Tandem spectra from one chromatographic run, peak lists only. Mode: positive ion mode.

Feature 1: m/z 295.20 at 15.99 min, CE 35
142.03   0.056
186.20   0.034
248.23   1.000
277.16   0.033

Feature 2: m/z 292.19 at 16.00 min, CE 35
140.30   0.030
141.12   0.027
184.10   0.022
245.27   1.000
246.28   0.239
247.10   0.039
274.16   0.063

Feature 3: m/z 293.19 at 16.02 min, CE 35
141.10   0.028
142.10   0.024
185.14   0.023
245.53   0.046
246.21   1.000
247.23   0.160
275.13   0.081

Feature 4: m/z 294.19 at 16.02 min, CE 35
141.05   0.027
142.18   0.033
247.24   1.000
248.28   0.074
249.25   0.045
276.13   0.070
277.13   0.027

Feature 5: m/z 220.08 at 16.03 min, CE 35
174.08   0.101
202.11   1.000

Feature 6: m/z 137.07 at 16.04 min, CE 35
81.08   0.027
90.04   1.000
91.08   0.052
94.98   0.044
109.06   0.021
118.92   0.040
119.99   0.055

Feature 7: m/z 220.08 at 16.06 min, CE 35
174.09   0.102
202.09   1.000

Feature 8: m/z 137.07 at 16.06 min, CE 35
81.05   0.026
90.01   1.000
91.05   0.057
95.13   0.046
118.94   0.042
120.00   0.058

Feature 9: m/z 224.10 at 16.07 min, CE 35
162.09   0.086
163.12   0.046
177.09   0.111
178.19   0.025
183.12   0.040
196.14   0.047
206.02   1.000
209.15   0.046

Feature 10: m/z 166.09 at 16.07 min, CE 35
120.06   1.000
124.00   0.033
148.03   0.025
149.01   0.058

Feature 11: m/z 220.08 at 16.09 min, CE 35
173.97   0.102
202.06   1.000

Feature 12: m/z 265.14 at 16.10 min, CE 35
95.04   0.038
109.22   0.085
111.06   0.047
122.15   0.559
123.12   0.083
135.20   0.034
137.17   0.039
144.04   0.277
148.55   0.046
149.20   0.601
149.98   0.069
159.21   0.091
177.09   0.080
191.14   0.051
204.96   0.048
207.31   0.083
208.56   0.295
209.20   1.000
215.09   0.036
219.32   0.094
220.19   0.381
221.20   0.067
223.32   0.140
229.46   0.062
233.84   0.065
235.12   0.128
236.49   0.212
237.32   0.210
247.19   0.971
248.25   0.250
249.19   0.053
250.23   0.066
251.18   0.068
255.89   0.164
256.89   0.049
265.40   0.036

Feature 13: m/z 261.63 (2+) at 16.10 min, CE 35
205.37   0.198
233.38   1.000
341.24   0.024
342.10   0.057
402.90   0.040
403.82   0.052

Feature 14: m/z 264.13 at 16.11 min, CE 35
122.26   0.026
146.12   0.033
149.03   0.261
174.15   0.034
176.24   0.021
177.21   0.023
187.09   0.031
196.16   0.025
201.16   0.027
203.27   0.031
204.91   0.033
206.00   0.025
207.24   0.154
208.12   1.000
209.14   0.024
217.27   0.043
218.08   0.029
219.23   0.078
220.11   0.117
221.15   0.032
222.23   0.253
223.03   0.041
227.61   0.026
234.34   0.054
235.46   0.450
236.15   0.471
244.74   0.042
245.55   0.138
246.16   0.419
246.98   0.119
248.36   0.052
249.29   0.256
255.07   0.053
264.30   0.147

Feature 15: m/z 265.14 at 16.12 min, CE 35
122.13   0.358
144.03   0.212
145.11   0.157
149.04   0.428
158.96   0.493
175.09   0.077
177.13   0.261
191.21   0.121
200.24   0.073
201.13   0.099
205.13   0.074
208.03   1.000
209.14   0.585
210.12   0.144
215.45   0.085
218.07   0.066
219.07   0.225
220.06   0.266
221.12   0.083
222.24   0.280
223.27   0.158
224.26   0.208
229.56   0.130
234.18   0.077
235.52   0.519
236.19   0.356
237.20   0.261
238.25   0.123
244.22   0.098
246.14   0.388
247.18   0.755
248.20   0.930
249.20   0.456
251.11   0.108
256.83   0.064
265.24   0.064

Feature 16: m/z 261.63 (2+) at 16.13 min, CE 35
205.33   0.194
233.34   1.000
342.13   0.052
343.21   0.022
402.92   0.033
403.87   0.056

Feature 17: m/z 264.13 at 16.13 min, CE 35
146.14   0.025
149.07   0.137
175.05   0.022
177.22   0.029
190.21   0.033
201.08   0.055
202.21   0.046
203.29   0.034
204.45   0.042
206.06   0.023
208.02   1.000
210.41   0.023
217.25   0.037
218.20   0.066
219.19   0.110
220.15   0.060
221.24   0.044
222.23   0.183
223.07   0.023
232.42   0.024
234.56   0.022
235.52   0.524
236.21   0.279
243.52   0.021
245.54   0.076
246.16   0.297
247.14   0.096
248.13   0.089
249.30   0.227
250.22   0.027
256.20   0.022
264.09   0.109

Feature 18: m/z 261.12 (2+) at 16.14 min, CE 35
204.93   0.184
232.91   1.000
341.11   0.042
342.10   0.035
401.75   0.039
402.84   0.074
403.95   0.022

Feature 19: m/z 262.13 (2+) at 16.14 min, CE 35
205.56   0.136
206.28   0.055
233.77   1.000
342.08   0.042
343.13   0.055
403.24   0.023
403.94   0.047
404.79   0.042

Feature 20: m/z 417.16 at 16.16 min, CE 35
132.12   0.023
160.12   0.726
161.15   0.115
296.37   0.030
326.27   0.027
327.32   0.083
328.30   0.348
329.26   0.042
370.24   0.539
371.26   0.617
372.23   1.000
373.28   0.124
397.26   0.031
398.26   0.046
399.24   0.054

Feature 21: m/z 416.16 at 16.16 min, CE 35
132.10   0.020
160.07   0.593
161.12   0.060
326.23   0.032
327.26   0.102
328.26   0.223
370.23   0.544
371.30   1.000
372.30   0.235
397.23   0.034
398.27   0.059

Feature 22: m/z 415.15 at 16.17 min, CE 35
160.15   0.528
161.14   0.039
325.24   0.024
326.26   0.080
327.31   0.095
328.29   0.121
369.30   0.330
370.29   1.000
371.27   0.162
396.26   0.023
397.25   0.061

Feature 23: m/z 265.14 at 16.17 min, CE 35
109.16   0.183
116.92   0.052
121.23   0.064
122.07   0.620
135.10   0.048
144.08   0.365
149.18   0.538
159.16   0.149
177.10   0.076
189.25   0.059
191.18   0.063
203.14   0.061
207.13   0.079
208.15   0.125
209.17   0.762
218.12   0.058
219.15   0.167
220.21   0.119
221.32   0.069
222.25   0.132
223.21   0.102
224.06   0.068
234.32   0.064
235.27   0.141
236.42   0.243
237.28   0.122
241.91   0.060
246.53   0.081
247.19   1.000
248.15   0.260
249.28   0.091
250.30   0.059
251.17   0.076
255.67   0.106
256.51   0.099
265.24   0.063

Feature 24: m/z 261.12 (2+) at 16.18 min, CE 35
204.95   0.187
232.92   1.000
243.06   0.061
244.12   0.021
341.04   0.038
342.15   0.038
401.94   0.033
402.83   0.043

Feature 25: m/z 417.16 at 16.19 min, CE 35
132.15   0.024
160.12   0.754
161.11   0.091
326.24   0.031
327.25   0.082
328.31   0.331
329.37   0.034
370.28   0.541
371.27   0.688
372.25   1.000
373.28   0.115
397.23   0.039
398.25   0.058
399.25   0.072
400.23   0.023

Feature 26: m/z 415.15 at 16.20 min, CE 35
132.13   0.024
160.06   0.486
161.12   0.035
325.23   0.026
326.31   0.070
327.24   0.107
328.25   0.110
369.29   0.339
370.27   1.000
371.37   0.154
396.39   0.044
397.26   0.069

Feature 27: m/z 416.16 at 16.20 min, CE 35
132.13   0.020
160.12   0.568
161.18   0.053
327.27   0.120
328.27   0.226
370.38   0.385
371.29   1.000
372.24   0.305
397.29   0.034
398.19   0.106

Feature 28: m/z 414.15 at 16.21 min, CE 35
132.18   0.021
160.07   0.495
161.11   0.029
301.24   0.065
325.22   0.064
326.22   0.096
327.27   0.089
328.32   0.036
351.22   0.027
368.48   0.138
369.31   1.000
370.28   0.295
395.42   0.046
396.27   0.113
405.01   0.026

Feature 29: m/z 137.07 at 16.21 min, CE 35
81.00   0.033
90.02   1.000
91.08   0.047
94.98   0.049
109.11   0.024
118.91   0.044
119.99   0.063

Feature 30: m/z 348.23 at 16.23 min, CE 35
117.18   0.036
135.01   1.000
136.19   0.071
182.06   0.042
245.16   0.048
301.92   0.025
303.25   0.044
311.08   0.040
312.04   0.032
329.02   0.141
330.10   0.143
331.31   0.051

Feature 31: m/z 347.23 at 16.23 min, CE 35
117.04   0.043
135.07   1.000
136.10   0.030
182.13   0.031
245.29   0.045
301.27   0.038
302.12   0.023
311.14   0.041
328.71   0.062
329.33   0.103
338.14   0.023

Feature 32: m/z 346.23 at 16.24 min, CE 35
117.11   0.022
135.07   1.000
136.14   0.030
182.05   0.039
255.87   0.031
300.22   0.030
301.26   0.064
310.21   0.091
318.38   0.023
327.65   0.160
328.33   0.134
329.26   0.048
331.37   0.021
337.01   0.044

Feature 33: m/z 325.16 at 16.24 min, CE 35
145.18   0.027
146.00   0.023
156.57   0.037
157.18   1.000
158.19   0.091
163.25   0.023
190.14   0.033
191.23   0.061
201.13   0.025
207.08   0.046
208.08   0.053
219.31   0.037
220.21   0.027
221.23   0.023
235.27   0.051
252.26   0.021
253.23   0.024
268.58   0.031
269.19   0.245
274.06   0.021
275.57   0.041
278.52   0.033
279.21   0.085
280.01   0.073
281.36   0.026
282.18   0.048
284.04   0.061
288.73   0.022
294.39   0.029
297.27   0.029
302.09   0.035
307.09   0.397
308.12   0.054
311.21   0.025
315.84   0.036
316.80   0.022

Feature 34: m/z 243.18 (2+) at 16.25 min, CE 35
81.08   0.022
84.10   0.024
102.02   0.328
123.11   0.199
124.03   0.061
151.86   0.035
179.04   0.026
197.08   0.038
202.16   0.036
215.16   0.164
225.13   0.128
226.16   0.037
302.26   1.000
303.28   0.054
424.45   0.145

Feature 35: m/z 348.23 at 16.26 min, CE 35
117.13   0.037
134.99   1.000
136.05   0.063
182.08   0.026
302.25   0.024
303.16   0.021
329.03   0.027
330.14   0.046

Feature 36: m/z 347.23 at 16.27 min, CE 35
117.09   0.039
135.02   1.000
136.21   0.032
329.03   0.041

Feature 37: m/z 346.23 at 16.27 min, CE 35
117.11   0.041
135.00   1.000
136.07   0.026
300.28   0.022
310.08   0.021
327.75   0.061
328.44   0.052

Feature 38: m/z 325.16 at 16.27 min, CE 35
146.11   0.027
157.09   1.000
158.13   0.061
190.20   0.028
191.25   0.070
220.27   0.023
269.04   0.077
279.24   0.037
280.21   0.021
307.09   0.192
308.20   0.021
319.06   0.028

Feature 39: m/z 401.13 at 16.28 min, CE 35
126.00   0.046
144.08   1.000
145.09   0.058
311.37   0.068
312.22   0.512
355.23   0.037
356.26   0.140
382.25   0.030
383.22   0.092

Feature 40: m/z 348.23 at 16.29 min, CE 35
117.08   0.035
135.05   1.000
136.12   0.054
301.82   0.021
330.07   0.023

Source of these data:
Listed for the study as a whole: Medicago truncatula, blank sample
Mass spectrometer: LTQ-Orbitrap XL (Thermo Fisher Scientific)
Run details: treatment: 13C-labeled; organism: Medicago truncatula; cultivar: Jemalong A17; tissue: shoot
Study: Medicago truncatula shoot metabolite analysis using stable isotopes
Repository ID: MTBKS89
